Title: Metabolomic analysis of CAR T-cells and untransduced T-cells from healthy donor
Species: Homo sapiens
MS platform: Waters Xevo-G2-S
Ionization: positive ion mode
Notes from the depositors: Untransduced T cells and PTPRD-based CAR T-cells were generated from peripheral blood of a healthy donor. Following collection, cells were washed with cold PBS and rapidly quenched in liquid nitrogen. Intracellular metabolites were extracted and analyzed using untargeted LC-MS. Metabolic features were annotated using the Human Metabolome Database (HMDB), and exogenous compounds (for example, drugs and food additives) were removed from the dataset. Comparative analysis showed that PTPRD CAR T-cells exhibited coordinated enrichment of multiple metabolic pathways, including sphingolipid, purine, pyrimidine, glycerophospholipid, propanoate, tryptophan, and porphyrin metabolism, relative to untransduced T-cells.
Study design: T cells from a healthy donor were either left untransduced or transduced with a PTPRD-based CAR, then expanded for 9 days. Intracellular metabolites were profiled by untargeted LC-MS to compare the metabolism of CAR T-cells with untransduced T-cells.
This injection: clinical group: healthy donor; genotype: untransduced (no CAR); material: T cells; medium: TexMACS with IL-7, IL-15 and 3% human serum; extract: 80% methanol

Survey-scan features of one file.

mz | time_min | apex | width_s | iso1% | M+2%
768.510 | 15.90 | 1.4e5 | 11 | 87 | -
790.524 | 15.90 | 1.3e5 | 10 | 83 | -
776.497 | 15.90 | 8.5e4 | 7 | 53 | -
743.626 | 15.90 | 6.1e4 | 19 | 42 | -
396.451 | 15.90 | 5.4e4 | 4 | - | -
798.510 | 15.90 | 4.9e4 | 10 | 91 | -
766.029 | 15.90 | 4.7e4 | 12 | 39 | -
842.540 | 15.90 | 3.4e4 | 10 | 91 | -
352.274 | 15.90 | 3.1e4 | 4 | - | -
368.248 | 15.90 | 2.8e4 | 4 | - | -
779.578 | 15.92 | 1.4e5 | 5 | - | -
812.540 | 15.92 | 8.8e4 | 11 | 96 | -
834.553 | 15.92 | 7.2e4 | 9 | 96 | -
820.527 | 15.92 | 6.5e4 | 8 | 58 | -
788.043 | 15.92 | 4.3e4 | 11 | 71 | -
810.058 | 15.92 | 3.5e4 | 11 | 44 | -
549.364 | 15.92 | 3.0e4 | 10 | 63 | -
459.363 | 15.92 | 2.9e4 | 16 | - | -
530.330 | 15.93 | 1.3e5 | 4 | - | -
371.249 | 15.93 | 1.3e5 | 3 | - | -
309.228 | 15.93 | 9.1e4 | 4 | - | -
425.408 | 15.93 | 8.9e4 | 5 | - | -
856.569 | 15.93 | 4.9e4 | 10 | 93 | -
353.292 | 15.93 | 4.9e4 | 5 | - | -
733.459 | 15.93 | 4.1e4 | 6 | - | -
322.336 | 15.93 | 3.7e4 | 4 | - | -
722.518 | 15.93 | 3.6e4 | 9 | - | -
832.072 | 15.93 | 2.8e4 | 11 | 75 | -
554.421 | 15.93 | 2.7e4 | 19 | 72 | -
868.666 | 15.95 | 2.4e5 | 4 | 46 | 14
457.314 | 15.95 | 2.2e5 | 4 | - | -
431.811 | 15.95 | 2.2e5 | 4 | 55 | -
823.606 | 15.95 | 1.0e5 | 5 | - | -
346.298 | 15.95 | 6.4e4 | 7 | - | -
864.558 | 15.95 | 4.8e4 | 5 | 46 | -
721.530 | 15.95 | 4.7e4 | 6 | - | -
465.274 | 15.95 | 4.3e4 | 5 | - | -
878.583 | 15.95 | 3.8e4 | 9 | 82 | -
324.316 | 15.95 | 3.4e4 | 6 | - | -
912.697 | 15.97 | 1.8e5 | 4 | 56 | -
441.223 | 15.97 | 1.7e5 | 3 | - | -
464.291 | 15.97 | 6.6e4 | 4 | - | -
278.269 | 15.97 | 6.5e4 | 4 | - | -
867.639 | 15.97 | 5.3e4 | 4 | - | -
403.263 | 15.97 | 4.7e4 | 3 | - | -
777.492 | 15.97 | 4.6e4 | 9 | - | -
451.346 | 15.97 | 4.5e4 | 4 | - | -
329.186 | 15.97 | 4.0e4 | 3 | - | -
619.477 | 15.97 | 3.4e4 | 14 | - | -
821.525 | 15.97 | 3.2e4 | 8 | - | -
908.587 | 15.97 | 2.8e4 | 6 | - | -
928.696 | 15.99 | 2.5e5 | 4 | 58 | -
949.625 | 15.99 | 2.1e5 | 4 | 51 | 25
589.408 | 15.99 | 1.4e5 | 8 | 33 | -
956.727 | 15.99 | 1.3e5 | 4 | - | -
571.393 | 15.99 | 1.1e5 | 9 | 23 | -
487.386 | 15.99 | 8.0e4 | 12 | - | -
486.306 | 15.99 | 6.7e4 | 4 | - | -
605.383 | 15.99 | 2.9e4 | 4 | - | -
977.680 | 16.00 | 2.3e5 | 4 | 55 | -
497.856 | 16.00 | 2.2e5 | 4 | 58 | -
501.345 | 16.00 | 1.9e5 | 3 | - | -
518.365 | 16.00 | 1.7e5 | 5 | 27 | 54
297.263 | 16.00 | 1.7e5 | 16 | 17 | -
972.724 | 16.00 | 1.5e5 | 4 | 56 | -
993.655 | 16.00 | 1.2e5 | 4 | - | -
526.331 | 16.00 | 1.1e5 | 4 | - | -
1000.757 | 16.00 | 7.4e4 | 4 | - | -
573.444 | 16.00 | 7.1e4 | 6 | 35 | -
394.348 | 16.00 | 6.3e4 | 5 | - | -
511.870 | 16.00 | 5.0e4 | 3 | - | -
369.289 | 16.00 | 4.8e4 | 28 | - | -
267.667 | 16.00 | 4.1e4 | 4 | - | -
522.351 | 16.02 | 1.8e5 | 4 | 64 | -
415.278 | 16.02 | 1.8e5 | 4 | - | -
519.870 | 16.02 | 1.3e5 | 4 | 70 | -
377.319 | 16.02 | 1.3e5 | 4 | - | -
1021.711 | 16.02 | 1.0e5 | 4 | 56 | -
691.507 | 16.02 | 7.9e4 | 6 | - | -
1016.754 | 16.02 | 6.8e4 | 4 | 68 | -
392.346 | 16.02 | 6.1e4 | 4 | - | -
1037.684 | 16.02 | 5.4e4 | 4 | - | -
575.451 | 16.02 | 3.9e4 | 20 | - | -
1044.784 | 16.02 | 3.6e4 | 4 | - | -
649.411 | 16.02 | 2.8e4 | 4 | - | -
545.378 | 16.04 | 1.7e5 | 3 | - | -
544.365 | 16.04 | 9.4e4 | 4 | 65 | -
541.885 | 16.04 | 7.8e4 | 4 | 59 | -
795.606 | 16.04 | 7.7e4 | 11 | - | -
283.246 | 16.04 | 4.8e4 | 5 | - | -
1065.740 | 16.04 | 4.8e4 | 4 | - | -
563.898 | 16.04 | 4.3e4 | 4 | - | -
631.396 | 16.04 | 4.0e4 | 5 | - | -
409.298 | 16.04 | 3.0e4 | 10 | 40 | -
1060.783 | 16.04 | 2.9e4 | 4 | - | -
112.022 | 16.04 | 2.8e4 | 48 | - | -
194.130 | 16.05 | 2.1e5 | 4 | - | -
306.264 | 16.05 | 1.2e5 | 4 | - | -
677.470 | 16.05 | 9.6e4 | 8 | - | -
617.472 | 16.05 | 9.3e4 | 9 | 30 | -
210.125 | 16.05 | 8.2e4 | 3 | - | -
375.351 | 16.05 | 8.1e4 | 3 | - | -
256.106 | 16.05 | 5.7e4 | 3 | - | -
531.425 | 16.05 | 4.3e4 | 21 | - | -
313.298 | 16.05 | 4.0e4 | 10 | - | -
455.342 | 16.05 | 3.6e4 | 6 | - | -
228.218 | 16.05 | 2.9e4 | 5 | - | -
438.378 | 16.07 | 2.5e5 | 4 | - | -
459.309 | 16.07 | 2.5e5 | 4 | 28 | -
421.351 | 16.07 | 1.7e5 | 4 | - | -
705.530 | 16.07 | 1.3e5 | 10 | 33 | -
661.499 | 16.07 | 1.3e5 | 9 | 28 | -
675.426 | 16.07 | 7.1e4 | 7 | 31 | -
399.241 | 16.07 | 5.8e4 | 13 | - | -
433.289 | 16.07 | 5.5e4 | 4 | - | -
719.456 | 16.09 | 1.5e5 | 5 | 36 | -
721.495 | 16.09 | 9.6e4 | 5 | - | -
477.320 | 16.09 | 9.0e4 | 4 | - | -
528.352 | 16.09 | 4.8e4 | 4 | - | -
222.164 | 16.09 | 3.9e4 | 4 | - | -
619.480 | 16.09 | 3.4e4 | 6 | - | -
521.350 | 16.11 | 1.9e5 | 4 | - | -
365.295 | 16.11 | 1.3e5 | 4 | - | -
342.296 | 16.11 | 1.1e5 | 13 | - | -
765.536 | 16.11 | 8.9e4 | 11 | 37 | -
698.525 | 16.11 | 8.5e4 | 4 | - | -
364.369 | 16.11 | 6.0e4 | 10 | 21 | -
750.560 | 16.11 | 5.1e4 | 8 | 38 | -
325.299 | 16.11 | 5.1e4 | 4 | - | -
428.480 | 16.11 | 4.8e4 | 5 | - | -
471.362 | 16.11 | 4.4e4 | 7 | - | -
252.168 | 16.11 | 3.8e4 | 4 | - | -
727.564 | 16.11 | 3.1e4 | 4 | - | -
763.487 | 16.12 | 2.3e5 | 4 | 41 | -
465.380 | 16.12 | 2.3e5 | 4 | - | -
742.555 | 16.12 | 1.7e5 | 4 | 41 | -
560.425 | 16.12 | 1.6e5 | 3 | - | -
327.276 | 16.12 | 1.0e5 | 5 | - | -
771.592 | 16.12 | 4.8e4 | 4 | - | -
663.508 | 16.12 | 3.5e4 | 17 | - | -
625.386 | 16.14 | 1.5e5 | 4 | - | -
321.265 | 16.14 | 4.7e4 | 5 | - | -
227.218 | 16.16 | 2.4e5 | 17 | 16 | -
786.585 | 16.16 | 2.2e5 | 6 | 41 | -
814.616 | 16.16 | 1.4e5 | 3 | 41 | -
669.415 | 16.16 | 1.3e5 | 4 | - | -
676.517 | 16.16 | 7.1e4 | 4 | - | -
399.244 | 16.16 | 6.0e4 | 7 | - | -
274.182 | 16.16 | 5.3e4 | 4 | - | -
953.753 | 16.16 | 2.8e4 | 16 | 47 | -
837.591 | 16.17 | 2.3e5 | 3 | 31 | -
697.468 | 16.17 | 2.2e5 | 4 | - | -
692.514 | 16.17 | 2.0e5 | 4 | 53 | -
429.280 | 16.17 | 1.5e5 | 4 | 43 | -
858.645 | 16.17 | 1.5e5 | 5 | 47 | -
813.586 | 16.17 | 8.3e4 | 4 | - | -
296.197 | 16.17 | 6.2e4 | 4 | - | -
546.405 | 16.17 | 5.1e4 | 7 | - | -
874.644 | 16.19 | 2.5e5 | 5 | 45 | -
902.675 | 16.19 | 1.4e5 | 5 | - | -
736.543 | 16.19 | 1.1e5 | 3 | 59 | -
371.305 | 16.19 | 7.6e4 | 6 | - | -
375.281 | 16.19 | 6.0e4 | 6 | - | -
390.329 | 16.19 | 5.8e4 | 7 | 30 | -
918.675 | 16.21 | 2.0e5 | 5 | 49 | -
409.323 | 16.21 | 2.0e5 | 4 | - | -
470.829 | 16.21 | 1.6e5 | 5 | - | -
448.812 | 16.21 | 9.2e4 | 4 | - | -
481.298 | 16.21 | 8.8e4 | 40 | 38 | -
318.212 | 16.21 | 5.5e4 | 4 | - | -
781.578 | 16.21 | 4.0e4 | 4 | - | -
387.329 | 16.21 | 3.5e4 | 12 | - | -
352.274 | 16.23 | 2.4e5 | 5 | - | -
983.636 | 16.23 | 2.1e5 | 5 | 53 | -
368.249 | 16.23 | 2.1e5 | 5 | - | -
492.845 | 16.23 | 1.9e5 | 5 | - | -
306.264 | 16.23 | 1.6e5 | 7 | - | -
962.704 | 16.23 | 1.5e5 | 5 | - | -
946.706 | 16.23 | 1.3e5 | 5 | 49 | -
256.105 | 16.23 | 1.1e5 | 3 | - | -
210.125 | 16.23 | 1.1e5 | 4 | - | -
990.736 | 16.23 | 1.0e5 | 5 | - | -
424.397 | 16.23 | 1.0e5 | 13 | - | -
503.317 | 16.23 | 7.5e4 | 4 | - | -
155.118 | 16.23 | 7.4e4 | 4 | - | -
375.351 | 16.23 | 6.7e4 | 4 | - | -
685.530 | 16.24 | 2.0e5 | 4 | - | -
514.860 | 16.24 | 1.8e5 | 5 | - | -
1027.666 | 16.24 | 1.6e5 | 5 | 56 | -
1006.734 | 16.24 | 1.2e5 | 4 | 54 | -
415.336 | 16.24 | 1.1e5 | 5 | - | -
525.326 | 16.24 | 8.3e4 | 14 | 54 | -
1034.767 | 16.24 | 8.0e4 | 3 | - | -
490.365 | 16.24 | 3.6e4 | 4 | - | -
171.114 | 16.24 | 3.5e4 | 13 | - | -
135.091 | 16.24 | 3.1e4 | 4 | - | -
536.875 | 16.26 | 1.7e5 | 4 | - | -
419.312 | 16.26 | 1.2e5 | 6 | - | -
1071.698 | 16.26 | 1.1e5 | 5 | 65 | 34
267.667 | 16.26 | 1.0e5 | 4 | - | -
237.240 | 16.26 | 9.7e4 | 4 | - | -
459.286 | 16.26 | 6.5e4 | 5 | - | -
1050.763 | 16.26 | 6.2e4 | 5 | - | -
219.227 | 16.26 | 5.2e4 | 4 | - | -
528.871 | 16.26 | 4.6e4 | 4 | - | -
909.724 | 16.26 | 3.4e4 | 16 | 43 | -
561.370 | 16.28 | 2.5e5 | 4 | 67 | -
468.428 | 16.28 | 2.4e5 | 11 | - | -
459.367 | 16.28 | 1.6e5 | 5 | - | -
1099.753 | 16.28 | 1.6e5 | 4 | 58 | -
729.560 | 16.28 | 1.5e5 | 4 | - | -
558.890 | 16.28 | 1.2e5 | 4 | - | -
544.381 | 16.28 | 1.1e5 | 4 | - | -
773.590 | 16.28 | 9.8e4 | 4 | - | -
1115.729 | 16.28 | 7.1e4 | 4 | - | -
569.359 | 16.28 | 6.9e4 | 15 | - | -
497.465 | 16.28 | 5.3e4 | 13 | - | -
431.358 | 16.28 | 5.0e4 | 8 | - | -
283.197 | 16.28 | 4.0e4 | 11 | - | -
444.348 | 16.28 | 3.4e4 | 8 | - | -
548.412 | 16.28 | 2.9e4 | 6 | - | -
818.650 | 16.29 | 2.4e5 | 4 | 40 | -
411.284 | 16.29 | 1.9e5 | 3 | - | -
409.281 | 16.29 | 1.8e5 | 4 | 48 | -
583.384 | 16.29 | 1.5e5 | 4 | 75 | -
535.369 | 16.29 | 9.9e4 | 3 | - | -
605.399 | 16.29 | 9.3e4 | 5 | 69 | -
580.905 | 16.29 | 8.9e4 | 4 | - | -
1143.784 | 16.29 | 7.5e4 | 4 | - | -
602.921 | 16.29 | 5.9e4 | 4 | - | -
603.440 | 16.29 | 5.3e4 | 6 | - | -
482.444 | 16.29 | 3.6e4 | 9 | - | -
562.615 | 16.29 | 3.6e4 | 4 | - | -
534.391 | 16.29 | 3.4e4 | 8 | - | -
442.496 | 16.29 | 3.0e4 | 4 | - | -
878.678 | 16.31 | 2.5e5 | 4 | 43 | -
623.428 | 16.31 | 2.2e5 | 5 | - | -
899.608 | 16.31 | 2.1e5 | 4 | 46 | -
463.339 | 16.31 | 1.7e5 | 6 | 30 | -
540.489 | 16.31 | 1.7e5 | 13 | 33 | -
862.680 | 16.31 | 1.7e5 | 4 | 45 | -
579.398 | 16.31 | 1.5e5 | 4 | - | -
450.832 | 16.31 | 1.5e5 | 3 | - | -
502.330 | 16.31 | 1.2e5 | 4 | 34 | -
906.711 | 16.31 | 1.1e5 | 4 | - | -
428.815 | 16.31 | 8.9e4 | 4 | - | -
339.316 | 16.31 | 8.6e4 | 5 | - | -
613.388 | 16.31 | 5.8e4 | 17 | - | -
657.417 | 16.31 | 5.0e4 | 13 | - | -
865.695 | 16.31 | 4.6e4 | 19 | 40 | -
327.226 | 16.31 | 3.6e4 | 11 | - | -
475.327 | 16.33 | 2.5e5 | 4 | 52 | -
667.458 | 16.33 | 2.2e5 | 4 | - | -
662.502 | 16.33 | 1.7e5 | 4 | - | -
711.488 | 16.33 | 1.7e5 | 4 | - | -
503.397 | 16.33 | 1.6e5 | 5 | - | -
706.533 | 16.33 | 1.5e5 | 4 | - | -
584.518 | 16.33 | 1.5e5 | 12 | 31 | -
922.708 | 16.33 | 1.4e5 | 4 | - | -
943.637 | 16.33 | 1.3e5 | 3 | 48 | -
472.847 | 16.33 | 1.2e5 | 4 | - | -
498.389 | 16.33 | 1.1e5 | 4 | - | -
950.742 | 16.33 | 7.2e4 | 3 | - | -
526.459 | 16.33 | 6.7e4 | 7 | - | -
539.463 | 16.33 | 4.1e4 | 11 | - | -
578.425 | 16.33 | 4.0e4 | 6 | - | -
701.446 | 16.33 | 3.6e4 | 6 | - | -
371.257 | 16.33 | 3.2e4 | 11 | - | -
543.432 | 16.35 | 2.2e5 | 4 | - | -
497.339 | 16.35 | 1.8e5 | 3 | 53 | -
971.692 | 16.35 | 1.4e5 | 4 | 46 | -
755.519 | 16.35 | 1.1e5 | 4 | - | -
228.250 | 16.35 | 1.1e5 | 5 | - | -
750.562 | 16.35 | 9.4e4 | 4 | - | -
494.862 | 16.35 | 9.0e4 | 4 | - | -
487.405 | 16.35 | 8.6e4 | 8 | 18 | -
966.739 | 16.35 | 7.5e4 | 4 | - | -
516.877 | 16.35 | 7.2e4 | 4 | - | -
987.665 | 16.35 | 6.8e4 | 4 | - | -
794.593 | 16.35 | 6.4e4 | 4 | - | -
542.477 | 16.35 | 6.4e4 | 7 | - | -
691.510 | 16.35 | 4.2e4 | 4 | - | -
458.981 | 16.35 | 3.3e4 | 135 | - | -
507.369 | 16.36 | 2.5e5 | 6 | 27 | -
587.461 | 16.36 | 1.9e5 | 3 | - | -
547.427 | 16.36 | 1.6e5 | 6 | - | -
628.548 | 16.36 | 1.4e5 | 11 | - | -
1015.721 | 16.36 | 6.6e4 | 4 | - | -
519.857 | 16.36 | 5.9e4 | 4 | - | -
563.391 | 16.36 | 5.1e4 | 4 | - | -
779.576 | 16.36 | 4.6e4 | 6 | 39 | -
583.498 | 16.36 | 4.1e4 | 4 | - | -
502.413 | 16.36 | 3.6e4 | 6 | - | -
882.653 | 16.36 | 3.5e4 | 4 | - | -
591.459 | 16.38 | 1.8e5 | 5 | - | -
552.351 | 16.38 | 1.5e5 | 4 | - | -
672.578 | 16.38 | 1.1e5 | 11 | 35 | -
389.337 | 16.38 | 7.1e4 | 4 | - | -
586.504 | 16.38 | 6.3e4 | 5 | - | -
567.374 | 16.38 | 4.9e4 | 5 | - | -
607.424 | 16.38 | 3.7e4 | 5 | - | -
627.525 | 16.38 | 3.3e4 | 6 | - | -
647.473 | 16.38 | 3.2e4 | 5 | - | -
822.667 | 16.38 | 3.1e4 | 10 | - | -
471.366 | 16.38 | 2.7e4 | 5 | - | -
590.474 | 16.40 | 1.7e5 | 5 | - | -
631.492 | 16.40 | 1.7e5 | 4 | - | -
546.441 | 16.40 | 1.2e5 | 5 | - | -
618.504 | 16.40 | 6.9e4 | 4 | - | -
630.536 | 16.40 | 6.1e4 | 5 | - | -
251.066 | 16.41 | 2.4e5 | 4 | - | -
635.492 | 16.41 | 1.6e5 | 6 | - | -
675.524 | 16.41 | 1.3e5 | 4 | - | -
383.270 | 16.41 | 1.1e5 | 5 | - | -
611.402 | 16.41 | 7.9e4 | 5 | - | -
760.640 | 16.41 | 7.1e4 | 9 | 49 | 27
443.332 | 16.41 | 5.7e4 | 7 | - | -
781.590 | 16.43 | 2.4e5 | 13 | - | -
732.607 | 16.43 | 2.1e5 | 11 | 53 | 15
420.247 | 16.43 | 2.0e5 | 4 | - | -
634.503 | 16.43 | 1.8e5 | 5 | - | -
776.638 | 16.43 | 1.6e5 | 8 | 64 | -
679.520 | 16.43 | 1.3e5 | 6 | - | -
723.545 | 16.43 | 1.0e5 | 7 | - | -
719.552 | 16.43 | 9.5e4 | 4 | - | -
655.433 | 16.43 | 8.1e4 | 5 | - | -
662.531 | 16.43 | 6.8e4 | 5 | - | -
804.669 | 16.43 | 5.6e4 | 11 | 42 | -
436.222 | 16.43 | 5.0e4 | 4 | - | -
324.315 | 16.43 | 3.9e4 | 4 | - | -
674.572 | 16.43 | 3.6e4 | 9 | - | -
438.320 | 16.43 | 2.9e4 | 7 | - | -
678.532 | 16.45 | 1.6e5 | 5 | - | -
825.621 | 16.45 | 1.6e5 | 7 | 41 | -
820.668 | 16.45 | 1.0e5 | 11 | 78 | -
699.461 | 16.45 | 7.8e4 | 5 | - | -
424.305 | 16.45 | 6.8e4 | 7 | 58 | -
402.292 | 16.45 | 6.4e4 | 13 | 49 | -
853.653 | 16.45 | 5.6e4 | 10 | - | -
706.559 | 16.45 | 5.2e4 | 6 | - | -
848.700 | 16.45 | 5.0e4 | 10 | 48 | -
421.826 | 16.45 | 3.9e4 | 10 | - | -
727.518 | 16.47 | 2.3e5 | 6 | 37 | -
554.438 | 16.47 | 1.3e5 | 3 | - | -
722.562 | 16.47 | 1.3e5 | 6 | - | -
869.650 | 16.47 | 9.0e4 | 6 | 47 | -
446.320 | 16.47 | 8.5e4 | 11 | 48 | -
767.579 | 16.47 | 8.1e4 | 6 | - | -
743.492 | 16.47 | 7.2e4 | 6 | - | -
864.695 | 16.47 | 6.8e4 | 10 | - | -
811.611 | 16.47 | 6.8e4 | 8 | - | -
357.270 | 16.47 | 5.7e4 | 9 | - | -
443.841 | 16.47 | 4.7e4 | 10 | - | -
750.591 | 16.47 | 4.7e4 | 5 | - | -
444.343 | 16.47 | 4.4e4 | 11 | - | -
851.643 | 16.47 | 4.1e4 | 4 | - | -
438.822 | 16.47 | 3.5e4 | 9 | - | -
771.548 | 16.48 | 1.9e5 | 6 | 37 | -
544.381 | 16.48 | 1.6e5 | 6 | - | -
815.577 | 16.48 | 1.4e5 | 6 | 38 | -
766.590 | 16.48 | 1.0e5 | 6 | - | -
810.621 | 16.48 | 9.0e4 | 6 | - | -
787.520 | 16.48 | 6.4e4 | 6 | - | -
468.334 | 16.48 | 5.1e4 | 10 | 74 | -
831.551 | 16.48 | 5.0e4 | 5 | - | -
549.027 | 16.48 | 4.6e4 | 16 | - | -
340.312 | 16.48 | 4.5e4 | 6 | - | -
280.677 | 16.48 | 4.3e4 | 6 | - | -
465.856 | 16.48 | 4.2e4 | 10 | - | -
908.726 | 16.48 | 4.1e4 | 10 | - | -
487.871 | 16.48 | 3.3e4 | 10 | - | -
343.246 | 16.48 | 2.7e4 | 12 | - | -
647.453 | 16.51 | 2.2e5 | 5 | 38 | -
494.607 | 16.51 | 1.8e5 | 5 | 43 | -
472.984 | 16.51 | 1.8e5 | 17 | 10 | -
691.484 | 16.51 | 1.7e5 | 4 | 32 | -
859.608 | 16.51 | 1.2e5 | 5 | 45 | -
854.655 | 16.51 | 9.2e4 | 6 | - | -
545.399 | 16.51 | 8.8e4 | 5 | - | -
463.316 | 16.51 | 7.4e4 | 5 | - | -
855.646 | 16.51 | 5.2e4 | 6 | - | -
875.580 | 16.51 | 4.7e4 | 5 | - | -
454.315 | 16.51 | 2.7e4 | 5 | - | -
242.267 | 16.53 | 2.3e5 | 5 | - | -
326.404 | 16.53 | 1.4e5 | 45 | - | -
480.347 | 16.53 | 1.3e5 | 5 | - | -
485.333 | 16.53 | 1.1e5 | 5 | - | -
903.638 | 16.53 | 1.0e5 | 6 | 49 | -
947.667 | 16.53 | 8.1e4 | 6 | - | -
401.300 | 16.53 | 7.2e4 | 9 | - | -
447.235 | 16.53 | 7.0e4 | 68 | - | -
898.683 | 16.53 | 6.1e4 | 5 | - | -
482.850 | 16.53 | 5.4e4 | 6 | - | -
942.712 | 16.53 | 5.4e4 | 6 | 65 | -
195.138 | 16.53 | 5.1e4 | 9 | - | -
635.473 | 16.53 | 5.0e4 | 7 | - | -
380.368 | 16.53 | 4.5e4 | 8 | 36 | -
460.834 | 16.53 | 3.9e4 | 5 | - | -
823.587 | 16.53 | 3.8e4 | 11 | - | -
882.670 | 16.53 | 2.8e4 | 6 | - | -
